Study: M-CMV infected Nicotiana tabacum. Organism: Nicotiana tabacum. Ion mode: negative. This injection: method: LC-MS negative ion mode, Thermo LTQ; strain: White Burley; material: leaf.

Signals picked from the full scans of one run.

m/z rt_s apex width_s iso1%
563.3 299 1.1e3 3 -
945.9 299 7.8e2 4 -
920.5 299 7.6e2 5 -
704.3 299 7.3e2 6 -
307.3 300 5.4e3 2 -
356.9 300 2.9e3 12 -
264.5 300 2.3e3 7 -
160.3 300 2.1e3 17 -
236.3 300 1.6e3 4 -
286.4 300 1.1e3 3 -
466.3 300 1.0e3 5 -
513.1 300 1.0e3 4 -
476.6 300 7.8e2 6 -
726.5 300 7.2e2 7 -
699.2 300 4.7e3 3 -
291.3 300 3.5e3 4 -
698.6 300 2.8e3 2 -
843.5 300 2.7e3 3 -
613.5 300 2.4e3 2 24
330.5 300 2.3e3 3 -
238.4 300 1.7e3 2 -
701.4 300 1.3e3 4 -
407.0 300 1.0e3 2 -
588.7 300 9.2e2 2 -
581.4 300 8.6e2 7 -
584.6 300 7.5e2 14 -
275.2 300 7.2e2 12 -
833.5 300 7.2e2 4 -
424.4 301 9.1e2 4 -
625.2 301 8.1e2 6 -
672.5 301 9.1e2 5 -
663.5 301 8.8e2 13 -
609.2 301 8.3e2 5 -
505.4 302 6.8e3 3 35
380.3 302 4.4e3 7 -
693.5 302 1.2e3 11 -
350.5 302 1.2e3 3 -
861.3 302 1.1e3 6 -
773.1 302 1.1e3 5 -
509.4 302 1.0e3 5 53
712.5 302 9.1e2 5 -
624.6 302 9.1e2 9 -
930.8 302 7.4e2 2 -
382.0 302 7.3e3 2 -
428.3 302 5.7e3 4 -
421.1 302 5.6e3 3 25
443.0 302 3.9e3 2 26
378.5 302 2.7e3 2 -
398.4 302 2.1e3 2 -
368.8 302 1.5e3 4 -
662.8 302 1.5e3 1 -
686.7 302 1.2e3 6 -
665.2 302 1.2e3 6 -
296.5 302 8.7e2 5 -
650.5 302 8.7e2 7 -
755.4 302 8.7e2 10 -
364.3 302 8.2e2 5 -
821.4 302 8.2e2 5 -
539.6 302 8.0e2 5 -
252.2 302 7.7e2 18 -
639.7 302 7.1e2 4 -
707.4 303 5.4e3 2 26
386.0 303 5.3e3 2 -
427.0 303 5.1e3 2 -
221.2 303 4.8e3 2 -
696.9 303 4.0e3 2 -
399.3 303 3.6e3 4 -
239.1 303 3.4e3 3 -
432.1 303 3.4e3 3 -
235.2 303 3.4e3 2 -
384.3 303 3.0e3 2 -
420.4 303 2.5e3 3 -
393.2 303 2.3e3 4 -
469.3 303 2.2e3 2 32
405.3 303 2.1e3 3 36
519.3 303 1.5e3 7 -
548.7 303 1.4e3 6 -
376.2 303 1.4e3 3 -
875.5 303 1.1e3 4 -
302.3 303 1.0e3 9 -
587.3 303 9.5e2 9 -
681.4 303 9.2e2 5 -
731.5 303 8.3e2 8 -
673.8 303 8.2e2 4 -
412.3 303 7.0e2 4 -
474.7 303 5.7e3 2 -
413.0 303 2.7e3 4 -
527.5 303 1.6e3 7 41
349.3 303 1.3e3 7 -
240.3 303 1.3e3 3 -
460.5 303 1.1e3 4 -
484.7 303 1.0e3 7 -
575.4 303 8.4e2 7 -
554.3 303 7.4e2 5 -
305.3 303 2.8e3 3 -
372.6 303 2.3e3 4 -
259.2 303 1.1e3 16 -
647.5 303 1.1e3 12 -
859.7 303 1.0e3 4 -
715.1 303 9.3e2 3 -
